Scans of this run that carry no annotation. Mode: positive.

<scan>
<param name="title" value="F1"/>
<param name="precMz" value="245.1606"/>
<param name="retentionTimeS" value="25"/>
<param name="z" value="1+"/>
<mz>70.0654 84.0809 100.0759 114.0918 138.0553 158.0921 175.1192 186.1120 200.1283 245.1637</mz>
<intensity>40 33 58 29 26 38 33 42 42 100</intensity>
</scan>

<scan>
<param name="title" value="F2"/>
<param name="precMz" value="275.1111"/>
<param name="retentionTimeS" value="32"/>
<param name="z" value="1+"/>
<mz>72.0812 84.0808 86.0966 126.0554 138.0548 159.0279 204.0235 220.7793 275.1082</mz>
<intensity>12 8 8 7 11 12 6 7 100</intensity>
</scan>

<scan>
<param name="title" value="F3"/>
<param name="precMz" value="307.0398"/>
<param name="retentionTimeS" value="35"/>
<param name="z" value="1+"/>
<mz>169.0649 170.0723 171.0757 179.0435 189.0277 205.0414 206.0566 207.0384 208.0418 307.0402</mz>
<intensity>5 10 3 4 5 14 10 100 26 10</intensity>
</scan>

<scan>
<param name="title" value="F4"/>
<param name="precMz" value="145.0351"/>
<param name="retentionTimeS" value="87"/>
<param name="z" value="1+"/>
<mz>56.9654 62.9296 72.0814 84.9598 97.0077 100.1123 102.9703 120.9813 121.9662 122.0192</mz>
<intensity>2 2 6 66 5 2 11 3 19 100</intensity>
</scan>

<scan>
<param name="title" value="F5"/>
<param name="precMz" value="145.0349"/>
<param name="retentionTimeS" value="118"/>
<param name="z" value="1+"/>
<mz>62.9294 72.0811 84.9598 97.0077 100.1119 102.9704 103.9557 120.9807 121.9662 122.0192</mz>
<intensity>6 3 81 7 2 13 6 2 30 100</intensity>
</scan>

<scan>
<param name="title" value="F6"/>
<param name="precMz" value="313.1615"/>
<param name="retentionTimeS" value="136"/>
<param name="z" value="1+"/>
<mz>78.0866 84.9600 174.8995 192.9110 210.9187 248.9013 266.9121 271.0381 313.1590</mz>
<intensity>6 13 10 14 7 44 13 8 100</intensity>
</scan>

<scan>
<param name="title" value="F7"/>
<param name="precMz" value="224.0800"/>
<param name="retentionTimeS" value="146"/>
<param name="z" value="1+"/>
<mz>67.0546 125.0153 163.0309 165.0100 179.0622 189.0466 206.0731 207.0572 208.0605 224.0838</mz>
<intensity>10 91 9 4 60 10 13 100 5 24</intensity>
</scan>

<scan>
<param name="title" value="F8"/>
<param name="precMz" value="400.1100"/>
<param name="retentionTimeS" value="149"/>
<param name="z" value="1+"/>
<mz>134.0608 148.0762 150.0551 166.0870 178.0503 179.0346 182.0449 196.0609 238.0715 241.9294</mz>
<intensity>33 18 52 17 100 57 37 31 26 17</intensity>
</scan>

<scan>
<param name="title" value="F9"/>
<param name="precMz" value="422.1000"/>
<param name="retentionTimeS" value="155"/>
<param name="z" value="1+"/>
<mz>199.0214 214.0314 215.0403 230.0471 231.0541 246.0654 288.0758 386.0773 404.0857 422.0977</mz>
<intensity>15 22 99 63 39 59 43 42 19 100</intensity>
</scan>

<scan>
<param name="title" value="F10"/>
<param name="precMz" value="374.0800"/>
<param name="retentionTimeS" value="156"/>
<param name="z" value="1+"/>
<mz>67.0545 70.0655 86.0604 88.0758 125.0153 168.0327 179.0623 207.0571 294.1259 374.0824</mz>
<intensity>5 5 5 100 82 64 50 23 14 13</intensity>
</scan>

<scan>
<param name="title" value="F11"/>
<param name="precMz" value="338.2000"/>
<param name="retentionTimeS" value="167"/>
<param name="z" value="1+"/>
<mz>55.0128 74.0794 126.0915 159.8129 181.0970 182.1175 196.0971 197.0809 338.2040</mz>
<intensity>5 5 21 7 33 6 100 26 29</intensity>
</scan>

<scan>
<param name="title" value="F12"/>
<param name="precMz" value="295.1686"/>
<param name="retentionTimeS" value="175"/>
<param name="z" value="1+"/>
<mz>119.0854 181.1012 207.1170 209.1325 221.1324 234.1405 249.1637 250.1671 267.1371 295.1717</mz>
<intensity>6 6 12 10 7 7 100 10 13 64</intensity>
</scan>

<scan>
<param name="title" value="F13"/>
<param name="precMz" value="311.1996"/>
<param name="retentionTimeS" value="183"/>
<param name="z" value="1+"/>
<mz>81.0700 93.0697 95.0855 105.0701 131.0852 133.1014 159.1170 239.1795 251.1791 311.2026</mz>
<intensity>30 10 13 17 13 14 13 14 11 100</intensity>
</scan>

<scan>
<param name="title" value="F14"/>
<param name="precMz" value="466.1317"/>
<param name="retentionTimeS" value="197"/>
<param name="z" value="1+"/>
<mz>200.0606 236.0602 254.0697 343.1328 344.1385 361.1433 361.1852 362.1496 379.1542 445.2316</mz>
<intensity>3 20 49 46 4 100 4 4 42 3</intensity>
</scan>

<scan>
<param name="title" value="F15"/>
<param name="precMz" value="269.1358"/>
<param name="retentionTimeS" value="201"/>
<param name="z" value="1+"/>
<mz>97.8594 131.0850 145.1012 159.1157 211.1483 251.1251 251.1794 269.1358</mz>
<intensity>1 1 2 2 1 2 3 100</intensity>
</scan>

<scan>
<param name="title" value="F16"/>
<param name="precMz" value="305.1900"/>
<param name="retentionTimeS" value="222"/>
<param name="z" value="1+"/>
<mz>95.0854 133.1018 138.0914 166.0867 180.1020 181.1052 241.1946 245.1657 259.2033 287.2006</mz>
<intensity>4 4 9 4 100 5 5 4 4 9</intensity>
</scan>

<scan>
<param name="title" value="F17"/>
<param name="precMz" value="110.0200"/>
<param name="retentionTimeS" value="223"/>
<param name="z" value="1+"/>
<mz>55.0548 67.0546 72.9375 77.9990 81.0701 86.0065 87.0042 88.0044 90.9478 96.0094</mz>
<intensity>3 11 3 9 4 3 100 4 3 10</intensity>
</scan>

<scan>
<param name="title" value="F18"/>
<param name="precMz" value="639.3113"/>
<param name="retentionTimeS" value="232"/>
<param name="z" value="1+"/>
<mz>212.0657 224.0659 225.0704 345.1549 346.1589 389.1448 390.1451 470.2418 514.2289 639.3126</mz>
<intensity>61 83 4 100 7 45 4 12 39 7</intensity>
</scan>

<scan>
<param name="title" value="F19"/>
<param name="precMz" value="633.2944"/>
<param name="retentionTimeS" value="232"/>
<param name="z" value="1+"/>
<mz>249.2289 249.2564 259.0094 383.1277 384.1326 401.1381 421.2120 508.2122 569.5062 633.2941</mz>
<intensity>5 5 5 100 7 51 5 31 6 10</intensity>
</scan>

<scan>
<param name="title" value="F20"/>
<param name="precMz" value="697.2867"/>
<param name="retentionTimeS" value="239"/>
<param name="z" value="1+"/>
<mz>134.0963 166.0860 175.9456 180.1022 228.0305 339.9656 375.1006 393.1090 405.1103 583.5319</mz>
<intensity>9 20 5 10 37 5 6 20 100 5</intensity>
</scan>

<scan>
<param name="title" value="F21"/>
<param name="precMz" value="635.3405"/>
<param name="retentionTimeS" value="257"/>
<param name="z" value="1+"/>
<mz>140.0686 148.0733 202.0840 204.0630 206.0789 327.1680 331.1625 332.1665 616.3145</mz>
<intensity>3 18 44 13 24 15 100 10 2</intensity>
</scan>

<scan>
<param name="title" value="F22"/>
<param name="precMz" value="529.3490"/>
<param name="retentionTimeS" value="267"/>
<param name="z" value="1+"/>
<mz>201.9328 447.2436 465.2522 501.5572 529.3537</mz>
<intensity>5 11 21 6 100</intensity>
</scan>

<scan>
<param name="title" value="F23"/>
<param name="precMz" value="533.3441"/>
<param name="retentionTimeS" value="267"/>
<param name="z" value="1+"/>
<mz>63.0202 121.1003 179.0358 344.2235 362.2332</mz>
<intensity>3 4 4 33 100</intensity>
</scan>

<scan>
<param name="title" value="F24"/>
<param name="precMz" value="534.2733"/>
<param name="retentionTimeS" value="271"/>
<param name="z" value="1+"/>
<mz>344.2184 362.2344 411.2192 429.2304 447.2413 448.2482 465.2529 493.2477 511.2584 534.2796</mz>
<intensity>7 42 22 44 100 7 70 9 55 7</intensity>
</scan>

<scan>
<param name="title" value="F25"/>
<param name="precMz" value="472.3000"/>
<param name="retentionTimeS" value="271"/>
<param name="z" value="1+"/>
<mz>180.1020 431.2768 432.2793</mz>
<intensity>11 100 12</intensity>
</scan>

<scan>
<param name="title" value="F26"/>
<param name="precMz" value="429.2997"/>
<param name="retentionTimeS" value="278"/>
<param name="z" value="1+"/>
<mz>81.0701 95.0854 107.0854 113.0959 159.1168 197.1321 253.1947 365.2829 411.2888 412.2927</mz>
<intensity>19 29 17 34 23 15 21 32 100 16</intensity>
</scan>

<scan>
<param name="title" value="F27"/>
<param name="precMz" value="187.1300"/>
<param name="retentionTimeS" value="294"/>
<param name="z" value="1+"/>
<mz>83.0858 88.0217 145.1016 187.1263</mz>
<intensity>13 100 8 35</intensity>
</scan>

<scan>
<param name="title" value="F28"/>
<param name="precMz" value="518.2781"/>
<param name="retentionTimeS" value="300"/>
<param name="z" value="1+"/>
<mz>69.9237 90.0767 93.0697 260.1169 366.3937 413.2366 414.2405 431.2468 449.2576 467.2706</mz>
<intensity>6 6 8 6 7 33 7 52 100 55</intensity>
</scan>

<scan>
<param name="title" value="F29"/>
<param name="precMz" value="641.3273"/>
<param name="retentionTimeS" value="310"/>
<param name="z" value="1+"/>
<mz>212.0658 224.0659 225.0687 315.1674 337.1497 338.1531 349.1500 641.3285</mz>
<intensity>32 100 4 19 59 5 13 3</intensity>
</scan>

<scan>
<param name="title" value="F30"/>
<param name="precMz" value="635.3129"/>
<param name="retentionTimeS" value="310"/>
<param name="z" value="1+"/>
<mz>224.0595 242.0700 331.1360 343.1423 349.1437 350.1467 367.1536 385.1427 456.2183 510.2268</mz>
<intensity>18 6 19 8 100 5 30 6 8 8</intensity>
</scan>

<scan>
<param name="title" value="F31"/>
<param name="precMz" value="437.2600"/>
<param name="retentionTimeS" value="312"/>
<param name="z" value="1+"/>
<mz>55.0148 107.9674 133.1013 334.2497 437.2627</mz>
<intensity>3 3 4 3 100</intensity>
</scan>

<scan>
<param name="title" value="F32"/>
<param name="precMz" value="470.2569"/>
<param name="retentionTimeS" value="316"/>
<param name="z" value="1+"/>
<mz>77.0223 80.9480 180.1024 429.2312 430.2332 447.2418 448.2460</mz>
<intensity>2 5 12 32 4 100 12</intensity>
</scan>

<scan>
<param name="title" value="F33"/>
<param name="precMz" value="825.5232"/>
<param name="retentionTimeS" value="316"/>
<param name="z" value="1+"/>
<mz>413.2668 435.2481 436.2533 541.6827 575.1964 751.5801</mz>
<intensity>13 100 12 3 3 3</intensity>
</scan>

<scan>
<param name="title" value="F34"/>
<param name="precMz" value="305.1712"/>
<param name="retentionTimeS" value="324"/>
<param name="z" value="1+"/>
<mz>118.9463 122.0118 135.0803 175.1482 180.1023 278.0618 305.1724</mz>
<intensity>4 4 16 5 44 4 100</intensity>
</scan>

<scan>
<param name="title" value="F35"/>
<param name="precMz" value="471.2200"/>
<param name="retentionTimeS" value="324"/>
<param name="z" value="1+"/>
<mz>80.9480 413.2656 429.2303 430.2354 435.2480 436.2518 447.2421 448.2441 465.2515 466.2553</mz>
<intensity>61 9 8 3 100 13 20 12 16 7</intensity>
</scan>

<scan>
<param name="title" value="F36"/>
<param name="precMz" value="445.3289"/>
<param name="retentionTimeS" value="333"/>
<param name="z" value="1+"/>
<mz>101.0588 119.0850 145.8714 149.0958 445.3302</mz>
<intensity>6 7 5 30 100</intensity>
</scan>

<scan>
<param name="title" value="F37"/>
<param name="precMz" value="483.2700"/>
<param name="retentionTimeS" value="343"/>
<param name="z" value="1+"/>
<mz>59.9516 163.9948 167.0508 294.1642 369.9364 428.1015 437.2635 438.2674</mz>
<intensity>4 5 5 5 6 5 100 8</intensity>
</scan>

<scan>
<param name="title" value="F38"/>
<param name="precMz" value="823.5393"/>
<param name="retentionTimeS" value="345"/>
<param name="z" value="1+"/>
<mz>395.2291 413.2363 431.2477 432.2500 449.2572 450.2612 467.2673 757.1644</mz>
<intensity>3 47 78 5 100 5 12 2</intensity>
</scan>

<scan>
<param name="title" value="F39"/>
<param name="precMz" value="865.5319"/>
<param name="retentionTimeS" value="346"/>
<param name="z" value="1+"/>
<mz>80.9480 437.2638 473.2405 474.2430</mz>
<intensity>100 16 34 4</intensity>
</scan>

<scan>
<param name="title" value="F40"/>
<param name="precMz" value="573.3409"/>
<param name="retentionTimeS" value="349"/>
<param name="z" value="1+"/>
<mz>146.0577 148.0732 202.0837 203.0872 281.1633 315.1676 316.1714 327.1685 437.2635 573.3386</mz>
<intensity>20 22 100 4 5 62 3 35 5 12</intensity>
</scan>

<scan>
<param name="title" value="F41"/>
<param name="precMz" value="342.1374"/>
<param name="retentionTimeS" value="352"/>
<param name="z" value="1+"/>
<mz>88.0871 95.0553 181.0425 189.0440 301.1113 319.1215 320.1265 337.1318</mz>
<intensity>5 5 5 24 9 100 8 12</intensity>
</scan>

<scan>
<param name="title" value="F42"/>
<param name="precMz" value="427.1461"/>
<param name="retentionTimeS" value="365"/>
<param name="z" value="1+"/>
<mz>69.0703 81.0700 95.0858 109.1012 121.1017 149.0962 223.9517 296.2938 359.1590 413.4112</mz>
<intensity>4 5 4 5 5 46 4 6 100 5</intensity>
</scan>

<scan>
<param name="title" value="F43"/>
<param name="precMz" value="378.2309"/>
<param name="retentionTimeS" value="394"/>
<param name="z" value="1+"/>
<mz>243.0906 261.1006 319.1937 337.2050 338.2080 355.2152</mz>
<intensity>19 5 40 100 8 51</intensity>
</scan>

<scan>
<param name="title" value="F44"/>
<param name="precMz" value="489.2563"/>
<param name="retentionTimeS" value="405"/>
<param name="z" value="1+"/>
<mz>75.9169 90.9771 90.9820 98.0866 131.0495 251.0643 421.2689 422.2735 489.2578</mz>
<intensity>3 24 4 3 3 4 100 4 14</intensity>
</scan>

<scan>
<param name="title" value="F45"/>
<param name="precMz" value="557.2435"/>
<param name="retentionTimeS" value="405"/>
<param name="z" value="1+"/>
<mz>63.9697 74.8820 82.0850 84.0213 90.9767 158.9917 421.2678 422.2731 489.2551 495.9474</mz>
<intensity>5 7 6 5 61 7 100 8 28 7</intensity>
</scan>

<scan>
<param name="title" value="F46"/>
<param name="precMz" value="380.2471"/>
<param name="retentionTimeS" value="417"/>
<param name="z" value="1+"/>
<mz>189.0070 313.9477 321.2090 322.2148 339.1845 339.2212 339.2605 340.2250 345.0377 357.2318</mz>
<intensity>10 3 57 4 4 100 4 14 3 54</intensity>
</scan>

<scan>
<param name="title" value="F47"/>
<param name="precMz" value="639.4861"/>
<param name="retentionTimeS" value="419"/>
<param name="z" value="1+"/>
<mz>59.0031 109.0414 123.0575 228.1096 321.2099 336.9661 339.2210 357.2328</mz>
<intensity>5 5 5 6 47 6 100 60</intensity>
</scan>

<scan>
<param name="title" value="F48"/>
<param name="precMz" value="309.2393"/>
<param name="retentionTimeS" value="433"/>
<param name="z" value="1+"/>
<mz>90.9767 96.1057 176.1032 188.8192 309.2388</mz>
<intensity>13 5 7 6 100</intensity>
</scan>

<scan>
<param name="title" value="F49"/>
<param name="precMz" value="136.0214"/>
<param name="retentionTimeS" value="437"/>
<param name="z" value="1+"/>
<mz>91.0537 95.0605 136.0215</mz>
<intensity>3 3 100</intensity>
</scan>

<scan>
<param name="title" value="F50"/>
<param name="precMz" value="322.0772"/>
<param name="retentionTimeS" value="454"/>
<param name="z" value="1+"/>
<mz>267.0012 281.0514 283.0292 299.0613 300.0612</mz>
<intensity>2 12 16 100 11</intensity>
</scan>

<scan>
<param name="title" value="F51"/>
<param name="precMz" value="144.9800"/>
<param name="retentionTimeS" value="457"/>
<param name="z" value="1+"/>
<mz>62.9295 103.9557 121.9662 144.9823</mz>
<intensity>19 12 100 5</intensity>
</scan>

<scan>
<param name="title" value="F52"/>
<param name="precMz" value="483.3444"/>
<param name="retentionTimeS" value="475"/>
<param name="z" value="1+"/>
<mz>90.9767 196.7779 265.8271 383.2925 384.2977 461.3123 465.3364 483.3423</mz>
<intensity>2 2 2 68 9 3 3 100</intensity>
</scan>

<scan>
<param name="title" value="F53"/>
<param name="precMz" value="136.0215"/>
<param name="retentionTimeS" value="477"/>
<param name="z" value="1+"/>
<mz>93.0701 136.0216</mz>
<intensity>7 100</intensity>
</scan>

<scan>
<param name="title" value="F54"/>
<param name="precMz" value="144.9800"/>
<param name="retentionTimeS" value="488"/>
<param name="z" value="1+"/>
<mz>62.9295 103.9556 121.9662 144.9821</mz>
<intensity>18 12 100 5</intensity>
</scan>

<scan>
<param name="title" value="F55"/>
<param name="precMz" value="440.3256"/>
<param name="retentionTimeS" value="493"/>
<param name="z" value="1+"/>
<mz>90.9768 134.9487 158.0340 158.9639 305.2813 440.3255</mz>
<intensity>3 3 19 4 12 100</intensity>
</scan>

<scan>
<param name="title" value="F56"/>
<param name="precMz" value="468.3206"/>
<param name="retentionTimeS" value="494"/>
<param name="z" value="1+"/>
<mz>54.0413 172.0495 319.2617 468.3203</mz>
<intensity>3 6 17 100</intensity>
</scan>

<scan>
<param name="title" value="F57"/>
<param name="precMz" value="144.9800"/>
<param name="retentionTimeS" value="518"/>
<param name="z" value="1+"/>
<mz>62.9295 103.9556 121.9662 144.9821</mz>
<intensity>18 13 100 6</intensity>
</scan>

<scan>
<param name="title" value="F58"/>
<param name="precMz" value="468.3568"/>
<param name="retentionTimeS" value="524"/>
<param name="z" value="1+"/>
<mz>68.9296 90.9759 186.0654 305.2825 311.2236 363.0107 401.4660 468.3572</mz>
<intensity>3 3 14 11 3 3 3 100</intensity>
</scan>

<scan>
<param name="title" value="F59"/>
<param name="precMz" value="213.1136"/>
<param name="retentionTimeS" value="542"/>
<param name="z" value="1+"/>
<mz>68.0861 86.9909 88.0756 145.0433 149.9401 213.1131</mz>
<intensity>5 6 11 9 8 100</intensity>
</scan>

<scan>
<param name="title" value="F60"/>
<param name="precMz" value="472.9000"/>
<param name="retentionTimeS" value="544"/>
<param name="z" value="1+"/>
<mz>64.9778 79.9698 90.9769 184.8892 200.9522 201.9571 301.2840</mz>
<intensity>100 3 4 13 80 3 3</intensity>
</scan>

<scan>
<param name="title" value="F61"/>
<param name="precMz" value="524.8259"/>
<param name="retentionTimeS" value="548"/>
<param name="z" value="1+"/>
<mz>57.9865 69.0082 184.8887 185.8888 252.8764 283.2525 320.8636 470.8390</mz>
<intensity>6 6 100 6 64 7 29 7</intensity>
</scan>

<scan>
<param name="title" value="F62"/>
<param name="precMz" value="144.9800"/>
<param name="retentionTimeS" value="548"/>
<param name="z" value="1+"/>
<mz>62.9295 103.9555 121.9661 144.9822</mz>
<intensity>18 13 100 6</intensity>
</scan>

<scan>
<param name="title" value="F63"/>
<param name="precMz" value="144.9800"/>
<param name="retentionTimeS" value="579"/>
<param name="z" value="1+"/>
<mz>62.9295 103.9556 121.9661 144.9822</mz>
<intensity>17 12 100 7</intensity>
</scan>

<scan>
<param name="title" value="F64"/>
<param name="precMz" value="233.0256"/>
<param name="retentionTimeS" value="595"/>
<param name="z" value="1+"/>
<mz>87.9773 97.9294 104.0083 105.0037 147.0144</mz>
<intensity>47 5 100 6 24</intensity>
</scan>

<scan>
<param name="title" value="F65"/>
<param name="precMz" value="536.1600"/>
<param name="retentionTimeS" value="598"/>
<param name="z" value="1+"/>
<mz>73.0471 91.0575 149.0449 167.0556 239.0947 281.0503 299.0614 300.0621 344.9763 415.0365</mz>
<intensity>10 22 20 42 11 14 100 10 11 8</intensity>
</scan>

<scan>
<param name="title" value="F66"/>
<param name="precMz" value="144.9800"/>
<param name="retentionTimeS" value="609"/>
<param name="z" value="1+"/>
<mz>62.9295 103.9555 121.9661 144.9821</mz>
<intensity>19 12 100 6</intensity>
</scan>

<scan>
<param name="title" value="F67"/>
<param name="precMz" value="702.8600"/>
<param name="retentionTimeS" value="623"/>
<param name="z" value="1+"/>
<mz>59.0497 90.9767 119.9156 158.9641 226.9515 254.0047 362.9264 375.6768</mz>
<intensity>6 42 4 59 100 4 8 5</intensity>
</scan>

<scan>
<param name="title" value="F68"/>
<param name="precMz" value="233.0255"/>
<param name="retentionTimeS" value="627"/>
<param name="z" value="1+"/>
<mz>62.9823 87.9771 104.0083 105.0042 120.8896 120.9005 147.0144 160.8054</mz>
<intensity>5 60 100 6 5 7 13 6</intensity>
</scan>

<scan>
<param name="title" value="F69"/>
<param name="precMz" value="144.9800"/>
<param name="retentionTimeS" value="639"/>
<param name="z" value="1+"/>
<mz>62.9295 103.9555 121.9662 144.9822</mz>
<intensity>17 12 100 7</intensity>
</scan>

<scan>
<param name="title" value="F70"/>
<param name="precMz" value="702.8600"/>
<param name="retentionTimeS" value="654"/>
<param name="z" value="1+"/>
<mz>90.9766 158.9641 226.9521 294.9370 355.0739</mz>
<intensity>62 69 100 5 5</intensity>
</scan>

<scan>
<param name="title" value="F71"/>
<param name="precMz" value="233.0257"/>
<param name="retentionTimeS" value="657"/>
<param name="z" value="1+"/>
<mz>53.9026 87.9770 104.0082 105.0037 147.0142 156.8094 174.1279</mz>
<intensity>5 73 100 8 30 6 9</intensity>
</scan>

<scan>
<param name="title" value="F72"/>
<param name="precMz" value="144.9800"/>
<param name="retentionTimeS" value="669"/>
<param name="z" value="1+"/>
<mz>62.9294 103.9555 121.9661 144.9821</mz>
<intensity>18 12 100 6</intensity>
</scan>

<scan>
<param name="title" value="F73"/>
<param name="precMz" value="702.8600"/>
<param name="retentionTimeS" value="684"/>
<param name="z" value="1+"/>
<mz>64.9462 90.9767 158.9642 226.9519 290.9240 362.9270 555.7896 612.9252</mz>
<intensity>4 62 64 100 5 5 5 6</intensity>
</scan>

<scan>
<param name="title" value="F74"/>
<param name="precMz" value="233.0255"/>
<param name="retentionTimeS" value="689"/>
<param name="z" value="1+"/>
<mz>64.9851 87.9771 101.9748 104.0083 105.0037 147.0138 163.9907 174.1277</mz>
<intensity>5 63 6 100 10 31 7 13</intensity>
</scan>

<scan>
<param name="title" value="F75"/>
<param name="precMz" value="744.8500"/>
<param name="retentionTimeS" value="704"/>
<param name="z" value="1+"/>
<mz>64.9778 90.9764 102.0860 109.8613 171.1366 200.9521 336.9270 341.9642 364.0891</mz>
<intensity>58 4 3 4 4 100 21 4 4</intensity>
</scan>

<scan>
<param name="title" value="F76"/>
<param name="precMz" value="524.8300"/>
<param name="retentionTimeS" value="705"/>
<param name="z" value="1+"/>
<mz>64.9779 137.0401 154.9108 177.2268 184.8889 252.8763 320.8644 449.8011</mz>
<intensity>7 4 4 4 100 73 31 5</intensity>
</scan>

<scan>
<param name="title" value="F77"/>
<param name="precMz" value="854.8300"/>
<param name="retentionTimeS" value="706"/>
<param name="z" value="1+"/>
<mz>64.9778 90.9768 158.9642 174.9529 200.9521 226.9517 242.9403 310.9266 378.9144 446.9061</mz>
<intensity>43 17 15 100 57 17 18 39 22 5</intensity>
</scan>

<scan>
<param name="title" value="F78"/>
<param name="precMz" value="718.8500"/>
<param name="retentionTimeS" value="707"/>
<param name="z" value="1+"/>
<mz>64.9778 90.9765 131.9461 151.8515 174.9532 200.9519 242.9412 310.9285 378.9142</mz>
<intensity>55 8 6 6 100 42 26 38 21</intensity>
</scan>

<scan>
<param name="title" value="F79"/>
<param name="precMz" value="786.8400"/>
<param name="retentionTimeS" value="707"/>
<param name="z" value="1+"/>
<mz>64.9778 90.9765 158.9642 174.9532 200.9524 226.9524 242.9409 310.9274 378.9153 446.9018</mz>
<intensity>53 17 20 100 53 6 30 48 28 7</intensity>
</scan>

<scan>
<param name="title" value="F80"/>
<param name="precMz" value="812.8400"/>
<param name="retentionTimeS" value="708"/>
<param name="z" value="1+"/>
<mz>64.9778 90.9765 158.9642 200.9523 226.9516 336.9272 404.9137</mz>
<intensity>60 10 11 100 8 31 7</intensity>
</scan>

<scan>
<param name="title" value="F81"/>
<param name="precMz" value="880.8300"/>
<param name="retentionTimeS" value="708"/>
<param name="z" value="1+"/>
<mz>64.9778 90.9767 158.9644 200.9523 226.9517 336.9266 404.9143 746.3132</mz>
<intensity>46 14 8 100 14 29 7 2</intensity>
</scan>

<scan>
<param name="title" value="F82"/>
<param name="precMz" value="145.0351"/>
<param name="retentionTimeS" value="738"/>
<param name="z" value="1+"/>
<mz>62.9295 84.9598 97.0077 102.9703 103.9557 104.0085 121.9662 122.0192 126.9553 145.0355</mz>
<intensity>10 26 7 5 6 3 48 100 3 3</intensity>
</scan>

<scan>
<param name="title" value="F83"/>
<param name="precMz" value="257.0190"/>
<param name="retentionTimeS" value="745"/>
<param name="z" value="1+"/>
<mz>81.1160 84.9599 111.0895 115.9787 149.1278 188.9603 189.0320</mz>
<intensity>7 16 100 9 9 10 17</intensity>
</scan>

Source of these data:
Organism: Rattus norvegicus
MS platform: Q Exactive
Study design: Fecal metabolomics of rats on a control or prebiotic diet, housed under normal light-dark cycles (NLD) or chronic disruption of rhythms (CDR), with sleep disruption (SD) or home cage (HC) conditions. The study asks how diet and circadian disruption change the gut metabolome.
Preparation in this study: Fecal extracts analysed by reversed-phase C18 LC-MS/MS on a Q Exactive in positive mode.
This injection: treatment: control diet; material: feces; setting: normal light-dark cycle
Title: ONR Primary - Rat - fecal
Tags: ONR, Stool, metabolomics, sleep, GNPS
